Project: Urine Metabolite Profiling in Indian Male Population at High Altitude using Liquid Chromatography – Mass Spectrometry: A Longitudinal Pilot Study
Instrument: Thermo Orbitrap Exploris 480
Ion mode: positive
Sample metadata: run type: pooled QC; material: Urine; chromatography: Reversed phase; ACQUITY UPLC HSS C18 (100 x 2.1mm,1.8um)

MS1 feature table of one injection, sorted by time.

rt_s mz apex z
193 354.1300 1.2e7 1
193 237.0872 7.0e6 1
193 149.0234 2.8e6 -
193 157.0973 2.7e6 -
195 217.1185 2.0e7 1
195 274.1651 1.3e7 1
195 212.0555 3.3e6 -
195 375.2242 3.2e6 1
195 239.1004 2.9e6 -
196 372.1770 4.8e6 -
196 747.1306 2.5e6 1
197 121.0721 9.4e6 -
197 136.0394 4.1e6 -
197 152.0586 2.6e6 -
197 575.1537 2.6e6 1
198 541.1426 1.5e7 1
198 208.0428 1.4e7 1
198 396.1630 1.2e7 1
198 293.0569 7.6e6 1
198 254.0484 6.1e6 1
198 182.0271 5.1e6 -
198 305.0860 5.1e6 1
198 140.0166 4.7e6 1
198 225.0694 4.2e6 1
198 263.1393 2.7e6 -
198 272.0740 2.5e6 -
199 269.0593 5.8e6 -
199 213.0984 4.2e6 1
199 125.0710 3.3e6 -
199 185.1034 2.4e6 -
200 278.0695 4.9e6 1
200 266.1059 3.7e6 1
200 178.0896 2.8e6 -
201 222.0796 1.2e7 1
201 364.1242 8.8e6 1
201 180.0633 4.5e6 -
202 140.0707 1.3e7 1
202 180.0657 6.2e6 -
202 298.1149 6.2e6 1
202 125.0710 5.7e6 -
202 171.0653 5.2e6 1
202 204.0868 3.5e6 1
202 369.0796 2.7e6 -
203 152.0568 8.1e6 1
203 162.0221 4.7e6 -
203 144.0656 3.8e6 -
203 253.1159 2.5e6 -
203 244.0615 2.4e6 -
204 384.1882 3.5e6 1
204 213.1236 3.1e6 1
205 231.1341 2.3e7 1
205 285.1448 4.7e6 1
205 234.0796 3.2e6 -
205 230.1025 2.6e6 -
206 178.0898 1.7e7 1
206 181.0973 1.4e7 1
206 137.0459 5.4e6 -
206 182.0789 4.8e6 1
206 247.0749 3.7e6 1
206 200.0717 2.5e6 -
206 872.3608 2.4e6 1
207 114.0914 9.5e6 1
207 189.0759 9.3e6 1
207 142.0864 8.8e6 1
207 129.0547 5.9e6 1
207 209.0116 3.7e6 -
207 230.1389 3.7e6 1
208 383.1314 3.0e6 -
209 120.0445 9.1e6 -
211 144.1020 4.7e6 1
211 262.1651 3.2e6 1
212 396.1506 8.9e6 1
212 177.1388 2.7e6 -
213 221.0923 1.8e7 1
213 269.1135 4.0e6 1
213 263.1393 4.0e6 1
214 282.1199 7.3e6 1
215 421.1721 3.8e6 1
216 274.1652 8.4e6 -
216 169.0358 5.5e6 -
216 110.0601 3.7e6 -
216 301.0781 3.3e6 1
216 452.1768 2.7e6 1
217 164.0377 3.4e6 -
217 249.0847 3.1e6 -
217 532.0985 2.7e6 1
217 524.2105 2.4e6 -
218 453.1986 1.2e7 1
218 212.1032 8.0e6 -
218 261.1447 7.5e6 1
218 305.0870 4.9e6 1
218 375.2243 3.4e6 -
218 182.1177 2.6e6 -
219 292.0600 1.0e7 -
219 378.1664 7.6e6 1
219 254.0096 6.7e6 -
219 276.1808 5.7e6 1
219 110.0601 5.4e6 1
220 762.1742 3.3e6 1
220 283.1403 3.0e6 -
